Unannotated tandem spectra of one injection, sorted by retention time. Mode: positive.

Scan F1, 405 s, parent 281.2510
m/z, Height [%]
67.062, 13
69.078, 18
79.062, 14
81.077, 62
83.093, 37
91.061, 25
93.077, 36
95.092, 100
97.071, 11
97.108, 35
105.052, 6
105.075, 31
107.092, 43
109.073, 6
109.107, 53
111.086, 11
111.122, 9
119.092, 38
121.107, 33
123.084, 6
123.123, 24
133.107, 39
135.122, 35
137.101, 12
137.139, 14
147.123, 40
149.138, 26
151.117, 11
151.153, 7
159.123, 5
161.139, 17
163.150, 7
175.152, 10
189.166, 5
245.231, 9
263.239, 6

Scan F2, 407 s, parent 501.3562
m/z, Height [%]
131.076, 2
184.081, 1
187.042, 1
325.223, 1
332.233, 1
337.274, 2
350.243, 1
353.200, 1
371.214, 1
469.374, 1
498.366, 1
499.376, 11
501.357, 100

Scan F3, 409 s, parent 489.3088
m/z, Height [%]
105.076, 4
107.092, 3
117.076, 4
118.039, 2
119.094, 3
121.108, 4
122.034, 19
129.076, 4
130.056, 4
131.077, 3
133.107, 3
143.089, 2
145.107, 4
147.123, 4
157.105, 3
159.123, 3
163.153, 2
164.043, 8
165.097, 6
171.121, 3
173.137, 3
201.170, 2
205.126, 3
223.130, 2
232.152, 2
256.271, 3
355.219, 2
375.207, 3
453.298, 16
453.796, 6
454.295, 5
460.304, 2
486.366, 4
487.340, 25
487.378, 14
489.307, 100

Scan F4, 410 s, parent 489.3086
m/z, Height [%]
91.059, 2
93.074, 2
107.092, 3
117.077, 3
117.098, 2
119.092, 3
121.106, 3
122.033, 16
129.076, 2
130.056, 2
131.080, 2
133.108, 3
135.123, 2
143.091, 3
145.108, 2
146.032, 2
149.138, 2
159.123, 5
161.137, 2
164.043, 3
165.096, 11
171.122, 3
173.136, 2
183.121, 2
187.149, 2
203.112, 4
205.129, 3
419.184, 2
453.297, 6
453.797, 5
454.301, 2
460.313, 2
460.805, 2
486.373, 3
487.343, 17
489.307, 100

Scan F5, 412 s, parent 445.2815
m/z, Height [%]
95.093, 17
107.093, 8
109.108, 22
119.091, 13
121.107, 9
123.124, 8
133.106, 7
135.122, 11
137.139, 8
145.107, 12
149.101, 11
149.136, 8
151.081, 16
157.105, 9
159.123, 20
161.137, 12
165.096, 86
166.094, 11
173.138, 15
174.097, 12
177.098, 8
180.078, 9
181.087, 7
189.093, 7
189.134, 8
191.111, 22
194.109, 10
201.102, 32
203.113, 9
205.125, 12
230.121, 14
259.145, 8
409.268, 19
409.772, 22
425.345, 17
445.280, 100

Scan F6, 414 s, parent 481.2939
m/z, Height [%]
81.078, 7
86.103, 12
95.092, 10
104.114, 58
109.107, 8
123.121, 7
125.006, 26
135.123, 4
137.138, 11
147.122, 5
149.103, 8
149.138, 5
165.097, 97
166.069, 4
166.100, 10
177.098, 13
181.031, 5
184.079, 63
187.042, 44
189.097, 7
189.135, 6
191.112, 9
199.119, 5
203.112, 8
205.128, 23
217.127, 8
219.143, 7
231.144, 19
240.105, 12
315.235, 5
317.249, 100
318.251, 24
343.269, 4
425.344, 19
479.306, 6
481.298, 80

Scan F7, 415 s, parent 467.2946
m/z, Height [%]
95.094, 4
109.108, 3
123.123, 3
130.056, 2
131.007, 2
133.108, 2
137.067, 3
145.112, 2
149.101, 4
149.138, 2
159.125, 4
161.135, 3
163.152, 3
165.095, 2
166.100, 2
174.097, 3
187.153, 2
189.131, 4
203.149, 3
292.303, 8
293.307, 5
310.316, 3
311.316, 2
367.339, 2
438.287, 6
438.797, 4
464.247, 3
464.307, 2
465.302, 18
467.294, 100

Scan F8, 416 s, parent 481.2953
m/z, Height [%]
81.077, 6
86.103, 4
95.092, 6
104.113, 37
109.108, 8
111.123, 4
123.124, 7
125.006, 13
135.122, 4
137.138, 11
149.102, 7
161.139, 4
163.118, 5
165.096, 100
166.100, 7
177.098, 10
181.031, 6
184.078, 40
187.041, 37
189.097, 5
191.112, 9
201.130, 4
205.127, 22
206.130, 5
219.141, 6
224.096, 6
231.142, 17
240.104, 7
315.235, 6
317.250, 77
318.253, 16
425.342, 15
426.349, 5
445.276, 4
479.289, 5
481.297, 61

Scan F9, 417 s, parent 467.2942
m/z, Height [%]
95.091, 5
109.108, 4
117.078, 5
121.108, 3
123.122, 6
135.122, 6
149.101, 5
155.016, 4
161.135, 4
163.152, 4
165.095, 3
174.076, 6
175.119, 3
233.155, 3
241.163, 4
257.153, 3
292.299, 4
293.310, 3
310.319, 3
320.199, 5
331.174, 3
367.347, 3
438.294, 4
464.294, 3
465.300, 13
467.294, 100

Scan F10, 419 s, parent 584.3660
m/z, Height [%]
89.067, 2
103.081, 2
117.098, 2
131.076, 13
132.078, 1
133.093, 1
175.138, 1
181.086, 2
189.115, 2
194.112, 1
201.098, 1
214.053, 1
230.123, 2
242.286, 1
259.141, 2
288.163, 1
327.183, 1
499.313, 1
515.309, 1
517.318, 1
519.334, 2
520.345, 1
537.344, 2
548.358, 26
548.734, 1
548.860, 15
549.360, 6
549.861, 2
551.347, 1
581.385, 1
581.435, 1
582.361, 1
584.366, 100

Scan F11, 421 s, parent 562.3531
m/z, Height [%]
103.083, 2
117.098, 2
131.076, 9
132.081, 2
149.138, 1
165.098, 1
175.139, 1
177.057, 1
194.111, 2
201.102, 3
230.121, 3
259.140, 2
289.131, 1
335.194, 1
355.218, 1
355.268, 1
385.225, 2
429.296, 1
463.261, 1
517.326, 1
526.344, 25
526.845, 17
527.345, 6
527.847, 2
533.341, 1
559.313, 1
560.363, 2
560.405, 1
562.355, 100

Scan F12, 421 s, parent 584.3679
m/z, Height [%]
103.080, 2
117.097, 3
131.075, 9
175.140, 2
194.112, 1
201.100, 2
230.122, 1
257.231, 1
259.142, 2
313.202, 1
355.226, 1
371.224, 1
385.223, 1
443.260, 1
499.310, 1
517.321, 1
519.336, 2
548.357, 19
548.860, 12
549.359, 6
549.859, 2
555.357, 1
581.306, 1
581.426, 2
582.360, 1
584.367, 100

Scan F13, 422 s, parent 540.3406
m/z, Height [%]
103.082, 1
117.098, 2
131.074, 5
132.107, 1
161.138, 1
165.093, 1
175.139, 2
194.113, 1
201.103, 2
223.132, 1
230.120, 1
255.158, 1
347.192, 1
361.176, 1
362.187, 1
403.242, 1
469.292, 1
504.330, 16
504.835, 7
505.331, 3
509.318, 1
511.331, 1
537.352, 1
540.341, 100

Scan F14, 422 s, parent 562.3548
m/z, Height [%]
103.045, 1
103.082, 1
117.097, 2
126.027, 1
131.076, 8
135.122, 1
161.139, 1
175.140, 2
181.083, 1
201.100, 2
223.129, 1
230.121, 1
288.168, 1
313.198, 1
327.184, 1
353.250, 1
355.261, 1
509.316, 1
521.307, 1
526.346, 14
526.845, 10
527.344, 5
527.849, 1
533.349, 3
533.863, 1
535.336, 1
559.326, 2
560.366, 2
562.354, 100

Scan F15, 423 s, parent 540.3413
m/z, Height [%]
103.045, 1
103.081, 1
117.098, 2
131.074, 2
142.940, 1
147.124, 1
175.138, 2
201.101, 1
230.121, 1
233.181, 1
281.175, 1
303.146, 1
313.198, 1
361.185, 1
371.243, 1
419.223, 1
477.270, 1
504.330, 10
504.834, 6
505.336, 1
505.833, 1
511.336, 2
511.843, 2
535.317, 1
540.341, 100

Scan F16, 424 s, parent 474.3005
m/z, Height [%]
95.092, 4
119.093, 2
121.108, 6
123.125, 3
131.076, 5
135.122, 3
139.030, 5
145.107, 2
147.121, 5
151.083, 3
152.039, 3
163.152, 3
165.068, 2
165.096, 32
166.100, 3
174.096, 4
177.097, 3
181.086, 3
187.116, 2
189.170, 2
191.113, 3
194.113, 3
201.012, 3
201.100, 6
203.113, 6
205.125, 9
223.132, 2
230.122, 4
231.141, 4
246.031, 2
438.292, 41
438.793, 24
439.290, 5
451.277, 5
472.342, 3
474.302, 100

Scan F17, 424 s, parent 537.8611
m/z, Height [%]
103.045, 17
105.078, 12
117.097, 28
131.075, 54
175.139, 30
184.077, 14
201.101, 14
209.097, 14
233.173, 13
242.289, 13
255.159, 11
296.153, 13
313.200, 11
361.193, 29
371.249, 11
419.229, 25
477.268, 17
504.333, 100
504.830, 61
505.333, 14
511.342, 50
511.840, 19
535.317, 16
535.360, 14

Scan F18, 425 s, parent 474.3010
m/z, Height [%]
93.076, 4
95.093, 3
107.094, 2
109.107, 3
121.108, 2
131.076, 5
135.122, 2
137.101, 2
139.030, 4
145.109, 2
147.121, 3
149.099, 2
152.038, 2
161.140, 2
165.096, 25
166.100, 4
174.097, 3
177.102, 2
181.087, 3
191.114, 2
194.111, 3
201.009, 3
201.101, 5
203.111, 4
205.126, 7
217.126, 2
223.133, 2
230.124, 5
231.145, 2
315.195, 2
438.289, 38
438.794, 18
439.294, 6
441.342, 3
471.348, 3
474.301, 100

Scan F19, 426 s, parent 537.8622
m/z, Height [%]
95.095, 21
103.046, 45
103.081, 18
117.098, 52
131.077, 37
166.131, 16
175.138, 37
189.169, 24
209.098, 24
242.286, 32
303.146, 34
313.204, 33
331.210, 18
343.179, 19
357.184, 19
361.189, 61
369.208, 19
389.257, 17
419.229, 22
429.277, 16
477.273, 28
497.372, 17
499.375, 16
504.336, 100
504.837, 34
505.331, 25
506.341, 20
511.337, 75
511.837, 45
512.340, 16
535.304, 35
535.357, 38

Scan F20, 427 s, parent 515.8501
m/z, Height [%]
87.051, 16
99.086, 13
103.044, 13
117.098, 41
121.106, 17
131.076, 17
151.083, 21
175.135, 24
194.114, 16
209.070, 14
233.182, 14
259.118, 16
313.200, 25
317.163, 24
327.195, 15
345.176, 13
375.205, 33
389.244, 22
474.196, 14
482.316, 61
482.821, 21
487.328, 21
489.323, 51
489.829, 16
491.285, 27
513.252, 14
513.316, 100
514.258, 77
514.321, 44

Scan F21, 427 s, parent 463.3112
m/z, Height [%]
95.091, 6
103.083, 6
107.092, 5
109.107, 4
119.094, 3
121.108, 7
131.076, 17
132.078, 4
151.044, 3
151.080, 100
152.084, 7
161.136, 4
165.097, 25
169.106, 3
177.095, 4
185.138, 4
191.112, 13
201.171, 4
203.146, 4
205.123, 11
231.137, 4
292.302, 5
307.162, 3
327.179, 3
385.218, 4
415.260, 4
429.341, 3
433.268, 3
451.278, 5
461.272, 7

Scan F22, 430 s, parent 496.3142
m/z, Height [%]
116.077, 2
117.098, 1
155.014, 2
165.098, 2
184.078, 1
389.216, 1
460.301, 1
467.309, 3
467.808, 1
477.299, 2
493.301, 2
494.304, 1
494.340, 1
496.313, 100

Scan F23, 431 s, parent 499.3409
m/z, Height [%]
467.310, 2
496.313, 100
496.815, 34
497.322, 84
497.822, 5
499.341, 51

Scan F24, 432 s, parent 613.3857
m/z, Height [%]
81.079, 1
95.094, 1
103.082, 4
117.098, 1
131.076, 13
132.079, 1
133.092, 1
142.944, 2
151.080, 1
175.138, 1
189.118, 1
201.100, 2
223.129, 1
230.120, 2
252.147, 1
259.143, 2
288.163, 1
319.173, 1
327.180, 1
441.333, 1
548.365, 1
577.376, 25
577.876, 14
578.385, 5
578.875, 1
609.875, 1
610.363, 1
611.362, 1
611.442, 1
613.386, 100

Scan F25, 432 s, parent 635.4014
m/z, Height [%]
89.067, 1
103.081, 3
117.098, 2
131.076, 14
133.092, 1
175.138, 2
189.119, 1
193.117, 1
201.103, 2
230.122, 1
317.182, 1
321.209, 2
335.189, 1
339.223, 10
353.204, 3
357.234, 17
358.236, 1
375.244, 8
599.390, 23
599.894, 13
600.391, 6
600.893, 2
606.409, 1
632.367, 2
632.456, 2
633.308, 1
633.395, 2
633.428, 3
635.399, 100

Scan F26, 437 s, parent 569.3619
m/z, Height [%]
103.082, 2
117.098, 2
126.029, 1
131.076, 3
142.945, 2
165.096, 3
175.137, 2
233.178, 1
303.147, 1
313.205, 1
361.184, 1
419.226, 1
533.349, 6
533.854, 3
534.357, 2
534.862, 1
535.311, 1
540.362, 2
540.857, 2
569.361, 100

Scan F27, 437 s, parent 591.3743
m/z, Height [%]
103.046, 2
117.097, 2
131.075, 3
148.011, 1
151.080, 6
175.081, 1
175.139, 2
191.112, 2
201.098, 1
205.128, 1
217.087, 1
230.119, 1
233.179, 1
289.130, 1
313.202, 1
347.167, 1
389.252, 1
405.210, 2
426.264, 1
463.251, 1
480.359, 1
481.366, 1
555.364, 7
555.863, 4
556.374, 2
562.370, 3
562.870, 1
563.380, 1
579.333, 1
589.404, 2
591.375, 100

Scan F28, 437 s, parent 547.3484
m/z, Height [%]
86.104, 1
87.051, 1
99.087, 1
104.114, 1
117.097, 4
131.075, 3
175.137, 1
184.078, 1
233.180, 1
259.122, 1
313.202, 1
317.162, 1
341.313, 1
375.199, 1
433.247, 1
487.284, 2
488.287, 1
491.284, 1
505.323, 2
506.330, 1
511.337, 6
511.840, 4
512.340, 2
518.345, 2
518.842, 1
519.351, 1
523.333, 2
545.367, 1
547.348, 100

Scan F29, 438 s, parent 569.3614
m/z, Height [%]
87.051, 1
99.087, 1
103.045, 1
115.081, 1
117.097, 3
131.076, 1
142.945, 1
165.096, 4
175.139, 2
233.179, 1
242.288, 1
303.148, 1
313.200, 1
361.190, 2
419.229, 2
477.271, 1
533.353, 4
533.850, 2
534.357, 1
535.309, 1
540.359, 3
540.864, 1
541.361, 1
545.367, 1
569.361, 100

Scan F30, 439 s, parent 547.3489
m/z, Height [%]
87.050, 1
103.045, 1
104.112, 1
117.097, 2
131.076, 1
157.127, 1
175.138, 2
233.178, 1
236.078, 1
313.203, 1
317.160, 1
371.240, 1
375.200, 1
433.241, 1
487.285, 2
491.287, 1
505.322, 1
511.339, 3
511.840, 2
512.334, 1
518.346, 2
518.848, 2
523.332, 1
541.349, 1
544.307, 1
545.342, 1
545.371, 1
547.347, 100

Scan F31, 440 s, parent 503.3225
m/z, Height [%]
105.076, 1
119.091, 2
122.034, 6
129.079, 2
130.055, 1
131.076, 12
161.138, 2
164.044, 2
181.086, 2
201.103, 1
223.132, 2
230.123, 3
259.143, 2
288.165, 1
313.201, 1
327.181, 2
429.284, 1
447.296, 1
461.266, 1
467.234, 2
467.312, 41
467.814, 28
468.318, 7
500.288, 1
500.354, 6
501.356, 27
503.322, 100

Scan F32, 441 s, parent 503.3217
m/z, Height [%]
122.034, 2
131.076, 3
165.094, 3
467.311, 27
467.812, 20
468.318, 5
468.813, 3
500.365, 4
501.358, 100
503.322, 78

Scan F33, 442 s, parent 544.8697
m/z, Height [%]
99.086, 32
103.045, 39
117.097, 83
131.075, 34
146.987, 28
175.139, 43
236.077, 30
313.200, 23
317.165, 42
341.306, 22
375.201, 61
433.243, 65
487.278, 41
488.286, 27
491.287, 58
505.321, 59
506.333, 21
511.339, 100
511.831, 28
518.346, 68
518.853, 44
519.343, 31
523.333, 86
524.336, 48
541.343, 31
542.345, 31
543.305, 44
543.365, 32

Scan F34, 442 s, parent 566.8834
m/z, Height [%]
99.088, 24
103.044, 17
117.096, 72
131.076, 39
135.122, 30
142.945, 53
165.096, 82
175.137, 53
205.117, 17
230.121, 19
233.180, 26
242.289, 37
313.198, 20
361.185, 19
419.223, 44
477.264, 22
487.320, 22
500.312, 24
501.362, 22
533.348, 100
533.856, 31
535.316, 31
536.314, 18
540.360, 62
540.874, 20
541.368, 23
563.346, 17
564.367, 51
565.329, 50

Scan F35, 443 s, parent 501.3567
m/z, Height [%]
117.097, 1
131.075, 1
201.105, 1
467.313, 4
467.815, 4
468.314, 1
483.350, 1
498.326, 1
499.340, 7
501.357, 100

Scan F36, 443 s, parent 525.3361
m/z, Height [%]
86.103, 2
104.113, 7
105.076, 1
115.083, 1
117.099, 2
125.008, 2
142.942, 1
149.139, 1
175.138, 3
184.078, 36
185.081, 2
258.113, 1
331.175, 1
331.208, 1
341.307, 3
342.311, 1
371.246, 1
389.221, 2
447.258, 1
447.287, 2
455.327, 1
489.317, 2
489.825, 1
496.331, 4
496.838, 3
497.334, 2
505.319, 1
523.263, 1
523.314, 1
525.335, 100

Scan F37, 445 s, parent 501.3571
m/z, Height [%]
117.097, 1
131.077, 1
165.095, 1
208.107, 1
467.315, 4
467.815, 3
497.331, 1
498.327, 2
499.343, 8
501.358, 100

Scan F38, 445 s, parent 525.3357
m/z, Height [%]
86.103, 1
99.086, 1
104.114, 7
117.097, 2
121.105, 1
125.005, 1
133.091, 1
142.943, 1
159.105, 1
165.095, 1
175.100, 1
184.078, 26
185.082, 2
252.138, 1
314.208, 1
331.175, 2
332.184, 1
341.311, 2
389.214, 2
389.254, 2
390.220, 1
447.255, 2
455.344, 1
483.274, 1
489.324, 2
496.334, 5
496.837, 3
497.334, 2
505.299, 2
506.305, 1
506.364, 1
507.364, 1
522.338, 1
523.271, 1
525.335, 100

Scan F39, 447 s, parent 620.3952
m/z, Height [%]
103.082, 2
115.080, 1
117.097, 3
131.055, 1
131.076, 11
132.079, 1
165.094, 2
175.139, 2
189.114, 1
201.101, 1
230.129, 1
233.179, 1
255.163, 1
259.141, 1
291.215, 1
321.247, 1
327.180, 1
353.199, 3
371.215, 2
487.323, 1
584.384, 14
584.887, 12
585.388, 6
585.894, 2
591.396, 1
617.402, 2
618.387, 1
620.394, 100

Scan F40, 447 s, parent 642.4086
m/z, Height [%]
87.051, 1
103.045, 1
117.097, 4
131.076, 8
157.114, 1
165.096, 20
166.101, 2
175.140, 3
199.025, 2
201.102, 1
230.125, 1
233.180, 1
279.237, 1
313.205, 1
341.127, 1
346.277, 1
357.228, 1
371.240, 1
391.205, 1
429.375, 2
469.367, 30
470.370, 8
539.267, 1
557.286, 1
606.398, 11
606.899, 6
607.401, 3
613.405, 2
614.397, 1
639.475, 1
642.408, 100

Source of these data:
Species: Mus musculus
Acquired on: impact
Preparation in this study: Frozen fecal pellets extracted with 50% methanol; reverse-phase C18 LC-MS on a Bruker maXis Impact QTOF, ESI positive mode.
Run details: extract: 50% methanol; material: feces; health: Chagas disease (infected); time: day 3 post-infection; treatment: Trypanosoma cruzi infection (CL+Luc); method: LC-MS C18 positive ESI, maXis Impact; infection phase: post; latitude and longitude as deposited: 32.84 N, 117.26 W
